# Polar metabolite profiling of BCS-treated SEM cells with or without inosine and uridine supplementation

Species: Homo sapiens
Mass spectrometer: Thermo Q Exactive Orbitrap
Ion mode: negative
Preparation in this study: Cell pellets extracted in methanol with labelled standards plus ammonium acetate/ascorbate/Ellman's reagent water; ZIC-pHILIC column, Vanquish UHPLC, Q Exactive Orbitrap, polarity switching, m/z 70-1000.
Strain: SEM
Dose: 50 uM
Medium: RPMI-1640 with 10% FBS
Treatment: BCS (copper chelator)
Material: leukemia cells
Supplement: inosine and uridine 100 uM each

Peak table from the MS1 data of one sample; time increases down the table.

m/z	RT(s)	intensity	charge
133.010	585	2.3e5	-
324.065	585	1.9e5	-
387.041	585	1.4e5	-
102.020	585	7.9e4	-
261.042	585	7.6e4	-
348.026	587	1.3e6	-
362.005	587	4.1e5	-
137.029	587	1.7e5	-
114.021	587	1.4e5	-
572.976	587	1.2e5	-
394.031	588	1.2e6	-
159.012	588	2.7e5	-
369.031	588	2.6e5	-
198.987	588	2.3e5	-
304.036	588	1.8e5	-
259.046	588	1.7e5	-
229.036	588	1.4e5	-
397.079	588	1.2e5	-
483.080	588	1.2e5	-
308.992	588	1.2e5	-
366.998	588	1.1e5	-
389.034	588	7.2e4	-
527.068	588	6.3e4	-
332.031	589	1.0e6	-
161.047	589	9.9e5	1
318.015	589	8.3e5	-
305.032	589	6.5e5	-
360.025	589	5.8e5	-
274.025	589	4.7e5	-
239.078	589	2.1e5	-
125.026	589	2.0e5	-
279.072	589	1.9e5	-
203.001	589	1.8e5	-
247.027	589	1.8e5	-
187.026	589	1.2e5	-
131.017	589	1.1e5	-
278.998	589	9.7e4	-
345.058	589	7.8e4	-
119.018	589	7.7e4	-
171.140	589	7.7e4	-
